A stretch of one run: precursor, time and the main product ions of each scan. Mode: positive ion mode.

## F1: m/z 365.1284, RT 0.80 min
strong (>30%): 161.123 188.068 199.169 226.038 251.131 278.125 305.247 305.883 318.011 363.192

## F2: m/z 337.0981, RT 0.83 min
strong (>30%): 92.060 200.853 223.097
medium (5-30%): 142.830 275.991

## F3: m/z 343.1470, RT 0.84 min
strong (>30%): 163.076
medium (5-30%): 105.028 146.083 185.045 185.112 215.084 267.116 301.019 325.077 327.277

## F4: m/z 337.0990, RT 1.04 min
strong (>30%): 111.121 223.094 257.259 271.103 271.217 274.064 293.163 310.128 334.835 335.184

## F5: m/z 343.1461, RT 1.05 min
strong (>30%): 105.035 163.076 183.098 265.052
medium (5-30%): 135.061 164.083 223.026 299.137 320.105 341.277

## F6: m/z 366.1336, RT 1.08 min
strong (>30%): 181.065 183.100 203.059 222.017 224.986 235.117 243.084 249.818 327.245 349.074

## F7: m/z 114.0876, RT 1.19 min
strong (>30%): 114.086 114.091

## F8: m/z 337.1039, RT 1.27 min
strong (>30%): 337.104
medium (5-30%): 105.028 110.976 112.109 128.096 266.762 299.164 331.851 335.192 335.217

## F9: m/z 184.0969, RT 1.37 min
strong (>30%): 113.962 118.965 123.040 125.980 128.962 141.960 144.010 159.968 170.082 182.068

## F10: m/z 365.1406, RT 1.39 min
strong (>30%): 365.137
medium (5-30%): 151.027 199.167 201.872 251.857 308.063 310.857 318.689 348.030

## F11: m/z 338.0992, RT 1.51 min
strong (>30%): 338.102
medium (5-30%): 224.962 266.060 281.190 294.227 294.736 300.856 319.193 326.931

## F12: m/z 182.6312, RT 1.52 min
strong (>30%): 98.087 105.034 123.044 124.062 130.956 139.967 141.958 153.937 159.969 181.064

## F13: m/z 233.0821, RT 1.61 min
strong (>30%): 153.989 193.968 215.026 215.210 217.109 231.174
medium (5-30%): 131.954 157.049 213.113

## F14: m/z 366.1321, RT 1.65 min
strong (>30%): 203.070 240.290 260.120 287.244 319.151 321.217 339.227
medium (5-30%): 110.070 333.961 360.973

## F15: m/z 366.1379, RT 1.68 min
strong (>30%): 134.998 183.098 190.049 198.908 237.960 256.923 301.050 319.158 364.213 366.138

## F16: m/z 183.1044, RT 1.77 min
strong (>30%): 125.985 141.957 159.971 165.090 181.076
medium (5-30%): 77.953 91.079 97.973 124.052 155.065

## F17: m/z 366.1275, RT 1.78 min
strong (>30%): 136.008 138.895 172.941 190.014 253.905 257.201 275.122 280.217 284.145 323.221

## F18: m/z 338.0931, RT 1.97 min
strong (>30%): 129.091 151.010 198.833 234.833 250.769 257.112 322.220 323.225 329.196 336.224

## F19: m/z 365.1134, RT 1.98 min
strong (>30%): 185.910 223.059 269.984 284.870 313.266 318.032 324.163 334.700 342.184 343.183

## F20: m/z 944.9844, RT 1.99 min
strong (>30%): 251.122 291.160 309.000 419.960 421.058 572.712 631.391 858.140 917.525 941.036

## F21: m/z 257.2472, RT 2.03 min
strong (>30%): 195.908 199.080 205.180 234.071 240.167 242.792 257.246
medium (5-30%): 115.073 227.107 227.149

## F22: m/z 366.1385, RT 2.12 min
strong (>30%): 366.142
medium (5-30%): 192.041 250.044 254.107 292.036 292.897 301.140 347.187 358.165 361.911

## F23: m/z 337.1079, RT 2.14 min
strong (>30%): 337.105
medium (5-30%): 91.894 111.081 172.928 196.120 248.012 255.945 277.223 297.016 302.852

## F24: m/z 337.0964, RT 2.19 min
strong (>30%): 109.102 161.048 177.059 211.176 222.975 272.876 275.066 284.343 331.188 335.134

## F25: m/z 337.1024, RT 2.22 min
strong (>30%): 337.105
medium (5-30%): 185.180 241.906 275.159 278.879 317.202 328.095 330.663 335.192 335.218

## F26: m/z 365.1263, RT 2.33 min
strong (>30%): 131.082 140.065 155.072 172.947 173.043 186.869 194.010 251.099 254.997 339.208

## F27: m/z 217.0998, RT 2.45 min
strong (>30%): 128.969 143.077 144.079 154.998 176.929 199.962 200.895 217.096
medium (5-30%): 183.101 199.012

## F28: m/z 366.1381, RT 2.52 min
strong (>30%): 349.428 366.142
medium (5-30%): 137.062 140.957 166.083 200.103 210.047 214.117 296.136 339.972

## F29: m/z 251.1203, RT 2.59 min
strong (>30%): 123.122 136.076 159.079 191.027 211.976 227.975 229.993 249.123 249.170
medium (5-30%): 229.830

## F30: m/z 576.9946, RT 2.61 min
strong (>30%): 245.028 343.109 344.985 365.133 415.137 446.066 475.113 494.044 495.567 515.105

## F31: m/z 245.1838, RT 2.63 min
strong (>30%): 120.842 163.082 243.135 245.182
medium (5-30%): 207.147 211.124 211.978 225.150 237.215 243.230

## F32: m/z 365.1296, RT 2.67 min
strong (>30%): 365.135
medium (5-30%): 115.000 201.087 203.104 210.033 246.125 255.127 271.077 291.917 317.085

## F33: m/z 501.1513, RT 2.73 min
strong (>30%): 501.158
medium (5-30%): 176.120 198.034 269.111 270.118 341.110 370.240 429.027 431.189 499.174

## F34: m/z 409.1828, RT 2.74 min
strong (>30%): 225.099 406.833 409.184
medium (5-30%): 232.023 249.041 353.053 360.285 384.116 390.135 398.136

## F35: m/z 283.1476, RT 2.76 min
strong (>30%): 115.058 127.037 167.064 171.171 281.127 283.149
medium (5-30%): 209.007 214.107 219.025 226.113

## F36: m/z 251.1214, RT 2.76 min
strong (>30%): 251.124
medium (5-30%): 131.086 142.975 211.141 212.921 217.082 232.096 233.073 235.129 249.085

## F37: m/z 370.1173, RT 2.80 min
strong (>30%): 91.102 123.051 159.096 186.081 243.047 348.190 351.178 355.207 364.191 370.120

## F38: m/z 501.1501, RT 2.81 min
strong (>30%): 501.155
medium (5-30%): 198.095 201.025 239.139 308.262 315.097 445.200 448.297 485.907 498.118

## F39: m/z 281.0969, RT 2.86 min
strong (>30%): 121.094 140.068 157.102 195.107 214.851 223.051 223.093 263.100 279.095 279.117

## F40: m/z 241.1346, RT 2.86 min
strong (>30%): 87.053 149.101 189.129 197.134 239.122
medium (5-30%): 123.082 179.142 222.124 224.101 225.142

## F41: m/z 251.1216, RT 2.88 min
strong (>30%): 107.051 129.925 141.921 176.031 199.080 201.121 219.057 238.019 241.303 249.110

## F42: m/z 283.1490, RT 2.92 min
strong (>30%): 283.152
medium (5-30%): 109.845 146.057 151.074 161.111 242.074 247.129 265.091 278.188 281.099

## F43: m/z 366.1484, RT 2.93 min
strong (>30%): 117.091 167.038 199.085 243.106 262.150 280.157 307.990 309.872 324.145 364.213

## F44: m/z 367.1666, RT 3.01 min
strong (>30%): 296.057 329.181 365.132
medium (5-30%): 130.088 136.071 259.235 275.132 300.177 327.054 365.274

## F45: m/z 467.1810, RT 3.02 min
strong (>30%): 124.020 148.043 149.062 192.819 215.984 237.117 279.125 281.134 283.161 303.080

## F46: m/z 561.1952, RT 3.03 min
strong (>30%): 281.120 298.153 321.131 341.047 448.950 460.554 468.210 532.936 559.152 561.189

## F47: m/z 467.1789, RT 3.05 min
strong (>30%): 151.037 154.066 197.063 225.106 261.159 268.068 281.137 283.140 459.261 464.943

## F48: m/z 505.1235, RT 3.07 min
strong (>30%): 227.180 255.000 269.180 300.101 307.117 314.090 319.077 363.124 429.142 440.276

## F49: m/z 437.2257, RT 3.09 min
strong (>30%): 167.066 225.075 263.098 273.079 283.142 303.082 353.195 399.154 417.142 435.240

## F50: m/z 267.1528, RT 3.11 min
strong (>30%): 267.156
medium (5-30%): 105.040 135.044 209.923 215.113 218.139 239.076 249.113 265.100 265.140

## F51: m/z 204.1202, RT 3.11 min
strong (>30%): 158.116
medium (5-30%): 95.900 132.102 139.009 159.111 184.966 204.119
weak (<5%): 129.025

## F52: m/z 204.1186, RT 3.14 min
strong (>30%): 91.929 144.000 158.118 161.060 173.062 185.012 186.119
medium (5-30%): 143.101 171.007 175.105

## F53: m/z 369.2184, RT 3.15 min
strong (>30%): 88.077 145.065 231.190 329.102 367.170 367.209
medium (5-30%): 175.086 235.123 268.070 351.178

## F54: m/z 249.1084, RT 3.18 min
strong (>30%): 249.111
medium (5-30%): 83.015 141.066 153.089 171.096 180.198 189.090 198.996 207.058 219.101

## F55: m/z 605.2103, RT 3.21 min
strong (>30%): 181.052 197.091 266.155 349.874 361.155 367.174 460.272 603.204
medium (5-30%): 235.132 271.061

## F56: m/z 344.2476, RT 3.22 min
strong (>30%): 101.973 105.036 147.995 163.079 181.048 181.124 212.083 263.066 309.113 325.091

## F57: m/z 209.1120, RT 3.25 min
strong (>30%): 209.115
medium (5-30%): 139.059 149.057 165.094 168.038 190.085 193.125 196.089 198.137 207.108

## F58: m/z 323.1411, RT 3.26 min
strong (>30%): 139.038 151.076 156.984 171.122 190.101 225.109 238.028 252.132 290.094 321.125

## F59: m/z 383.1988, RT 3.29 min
strong (>30%): 195.056 210.067 219.102 278.264 293.163 381.145 381.176 383.201
medium (5-30%): 133.083 181.054

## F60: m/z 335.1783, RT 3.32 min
strong (>30%): 119.024 135.049 150.104 167.061 173.070 217.121 227.048 305.098 333.147 335.177

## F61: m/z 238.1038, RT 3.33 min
strong (>30%): 90.986 120.049 125.044 136.159 151.039 185.099 192.101 210.050 219.140 220.101

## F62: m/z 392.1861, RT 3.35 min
strong (>30%): 260.148
medium (5-30%): 126.099 160.056 172.061 189.069 192.088 239.088 250.057 261.152 372.245

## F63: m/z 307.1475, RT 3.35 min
strong (>30%): 105.922 156.922 207.092 225.105 231.096 234.278 249.129 307.152
medium (5-30%): 263.140 271.044

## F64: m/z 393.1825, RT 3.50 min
strong (>30%): 120.108 149.006 151.039 160.969 167.067 194.090 310.156 359.088 360.104 379.224

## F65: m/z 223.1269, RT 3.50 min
strong (>30%): 91.007 223.131
medium (5-30%): 119.964 120.951 177.086 179.017 190.063 202.048 205.172 207.134

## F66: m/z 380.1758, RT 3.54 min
strong (>30%): 248.139
medium (5-30%): 74.893 150.067 151.047 248.078 248.900 249.136 250.143 378.203 380.173

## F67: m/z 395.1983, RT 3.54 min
strong (>30%): 145.821 159.116 159.951 197.079 211.096 234.113 331.290 340.169 393.183 393.222

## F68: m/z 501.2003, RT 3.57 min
strong (>30%): 137.057 186.157 201.110 209.153 277.117 383.102 496.857 498.340 499.199 499.252

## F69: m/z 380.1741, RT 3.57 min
strong (>30%): 248.141
medium (5-30%): 150.062 169.027 171.101 189.115 194.085 239.997 247.072 296.187 365.199

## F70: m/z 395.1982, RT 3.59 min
strong (>30%): 149.040 179.104 243.056 243.764 279.318 285.068 359.257 362.161 378.991 395.203

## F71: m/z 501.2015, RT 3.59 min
strong (>30%): 148.046 185.107 197.018 217.056 273.069 444.159 499.198
medium (5-30%): 267.149 348.683 483.264

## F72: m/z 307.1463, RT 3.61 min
strong (>30%): 98.865 152.056 167.074 179.142 181.052 251.159 259.847 262.114 285.112 305.132

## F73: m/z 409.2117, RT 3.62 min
strong (>30%): 81.106 113.028 167.069 217.109 260.146 298.139 375.185 380.124 393.171 407.208

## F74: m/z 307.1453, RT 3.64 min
strong (>30%): 307.149
medium (5-30%): 107.086 113.098 135.114 161.098 179.030 281.234 287.132 289.140 292.155

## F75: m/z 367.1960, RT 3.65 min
strong (>30%): 119.091 166.804 365.137 365.191
medium (5-30%): 84.046 110.865 159.086 255.789 267.061 301.095

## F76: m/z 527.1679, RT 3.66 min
strong (>30%): 153.060 181.049 185.081 343.102 465.156
medium (5-30%): 103.057 155.067 172.965 183.063 283.155

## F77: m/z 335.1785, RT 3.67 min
strong (>30%): 335.179
medium (5-30%): 140.009 226.193 233.234 235.144 254.923 293.190 310.078 312.737 333.143

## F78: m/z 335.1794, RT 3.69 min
strong (>30%): 335.182
medium (5-30%): 119.161 147.120 205.055 226.053 238.099 261.892 273.155 274.166 314.112

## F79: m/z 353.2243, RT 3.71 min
strong (>30%): 351.180 353.229
medium (5-30%): 128.055 232.151 252.863 263.247 267.081 333.195 341.107 351.218

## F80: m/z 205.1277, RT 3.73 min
strong (>30%): 205.130
medium (5-30%): 82.113 123.080 147.110 165.127 171.099 176.078 178.120 179.121 181.877

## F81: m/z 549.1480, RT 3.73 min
strong (>30%): 337.100
medium (5-30%): 147.081 163.072 180.993 250.063 251.112 338.165 380.031 400.168 546.284

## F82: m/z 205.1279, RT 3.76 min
strong (>30%): 205.131
medium (5-30%): 76.985 125.099 149.028 178.121 179.123 184.096 185.099 189.153

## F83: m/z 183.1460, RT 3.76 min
strong (>30%): 125.989 138.136 140.051 148.082 156.137 157.141 159.969 167.108 183.146
medium (5-30%): 141.954

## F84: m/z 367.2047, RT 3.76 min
strong (>30%): 365.136 365.192 367.207
medium (5-30%): 124.082 157.102 161.139 260.124 309.160 349.286 359.357

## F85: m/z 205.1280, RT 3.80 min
strong (>30%): 205.132
medium (5-30%): 178.119 179.125
weak (<5%): 96.906 111.865 119.081 126.016 157.979 185.994 186.951

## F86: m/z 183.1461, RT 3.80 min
strong (>30%): 156.138 183.149
medium (5-30%): 107.088 115.965 135.116 140.049 142.053 143.962 145.106 152.968

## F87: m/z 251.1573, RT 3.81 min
strong (>30%): 109.098 141.073 146.045 191.102 223.121 232.108 235.129 235.176 249.072 249.145

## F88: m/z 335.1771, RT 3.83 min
strong (>30%): 335.181
medium (5-30%): 119.135 125.024 167.077 172.149 223.124 224.139 237.884 266.951 333.176

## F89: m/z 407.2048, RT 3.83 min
strong (>30%): 97.059 166.057 210.974 212.091 289.129 312.087 349.182 405.151 405.187 407.205

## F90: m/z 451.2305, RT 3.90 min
strong (>30%): 171.044 173.099 251.131 263.085 264.126 331.116 413.302 449.111 449.220 451.236

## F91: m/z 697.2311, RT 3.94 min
strong (>30%): 109.102 140.044 309.070 352.227 573.813 582.648 627.735 661.872 694.282 695.240

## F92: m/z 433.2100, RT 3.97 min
strong (>30%): 98.062 131.048 181.046 209.090 307.168 328.041 362.097 393.097 403.142 431.177

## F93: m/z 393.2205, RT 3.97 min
strong (>30%): 149.137 211.848 250.076 309.129 336.188 346.165 355.233 384.104 391.211 393.224

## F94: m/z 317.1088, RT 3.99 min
strong (>30%): 317.112
medium (5-30%): 107.049 149.059 155.102 161.012 204.124 234.129 235.062 298.170 308.115

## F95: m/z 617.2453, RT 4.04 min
strong (>30%): 189.126 235.028 345.158 417.215 531.279 561.271 599.749 604.707 615.197 615.246

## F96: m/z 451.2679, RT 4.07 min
strong (>30%): 451.262
medium (5-30%): 114.084 258.294 263.114 292.165 321.134 359.220 393.148 405.196 449.258

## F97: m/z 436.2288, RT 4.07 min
strong (>30%): 99.077 136.906 167.071 174.118 227.993 261.119 331.123 382.121 398.736 434.226

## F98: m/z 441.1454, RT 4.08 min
strong (>30%): 441.152
medium (5-30%): 102.067 173.036 209.152 222.025 225.159 356.205 423.295 439.231 439.270

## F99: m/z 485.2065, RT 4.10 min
strong (>30%): 125.059 183.071 183.117 219.102 232.120 316.345 441.155 442.157 483.244 483.254

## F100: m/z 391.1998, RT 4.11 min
strong (>30%): 99.089 125.842 150.099 296.218 311.212 321.114 349.052 370.096 372.691 389.200

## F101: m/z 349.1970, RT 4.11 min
strong (>30%): 291.153 349.201
medium (5-30%): 117.123 125.059 135.086 211.072 211.131 293.184 347.185 347.236

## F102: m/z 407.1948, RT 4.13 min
strong (>30%): 161.134 171.000 204.073 223.103 227.039 228.045 358.689 405.188 405.199 405.226

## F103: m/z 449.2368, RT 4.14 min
strong (>30%): 125.059 174.061 203.232 243.125 372.115 377.119 411.227 420.752 433.262 447.345

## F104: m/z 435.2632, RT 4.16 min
strong (>30%): 417.256 433.220 433.262 435.261
medium (5-30%): 273.113 332.127 340.265 362.253 398.232 405.702

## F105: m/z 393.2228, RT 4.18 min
strong (>30%): 99.137 123.044 189.134 214.111 223.094 258.048 258.096 359.217 391.206 393.218

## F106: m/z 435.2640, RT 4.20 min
strong (>30%): 433.225 433.250 435.265
medium (5-30%): 181.046 206.059 251.120 356.093 362.180 393.306 418.249

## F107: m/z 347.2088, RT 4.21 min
strong (>30%): 125.093 151.130 249.153 253.166 291.204 308.332 311.222 330.265 339.135 345.124

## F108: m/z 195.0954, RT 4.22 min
strong (>30%): 135.055 195.098
medium (5-30%): 115.950 150.131 152.986 154.971 155.100 177.120 180.078 193.132

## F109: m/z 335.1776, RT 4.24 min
strong (>30%): 75.074 105.073 163.113 246.991 272.258 306.149 323.146 327.152 333.163 333.203

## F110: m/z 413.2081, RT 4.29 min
strong (>30%): 413.213
medium (5-30%): 112.093 116.996 186.111 213.122 239.129 302.222 335.655 411.051 411.231

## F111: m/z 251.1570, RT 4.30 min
strong (>30%): 249.141 251.161
medium (5-30%): 135.116 139.919 169.121 175.959 200.092 217.141 241.105 247.057

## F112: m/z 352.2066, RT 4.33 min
strong (>30%): 99.038 161.035 235.776 269.177 282.092 310.093 318.238 319.208 333.197 350.194

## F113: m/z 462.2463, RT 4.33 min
strong (>30%): 107.051 127.113 251.166 288.162 349.182 359.172 395.231 459.154 459.735 460.247

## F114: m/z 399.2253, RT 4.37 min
strong (>30%): 125.057 163.108 184.107 282.129 338.088 343.268 363.263 381.270 397.208 397.239

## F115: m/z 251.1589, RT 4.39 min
strong (>30%): 251.160
medium (5-30%): 121.041 124.888 136.050 151.145 151.985 167.105 167.991 195.151 249.130

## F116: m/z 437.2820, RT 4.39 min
strong (>30%): 435.191 435.238 435.256 435.262 437.283
medium (5-30%): 151.074 191.069 202.062 210.090 326.101

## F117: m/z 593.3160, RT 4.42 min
strong (>30%): 173.051 271.073 309.199 575.310 591.297 591.382 593.323
medium (5-30%): 163.909 202.064 566.294

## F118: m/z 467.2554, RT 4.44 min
strong (>30%): 465.242 467.260
medium (5-30%): 135.083 233.118 251.128 284.165 319.126 340.132 364.091 465.293

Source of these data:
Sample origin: Homo sapiens
Mass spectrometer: maXis
Material: skin swab
Extract: ethanol-water (1:1)
Method: electrospray ionization (positive), C18 reverse phase, maXis Impact
Clinical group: healthy
Project: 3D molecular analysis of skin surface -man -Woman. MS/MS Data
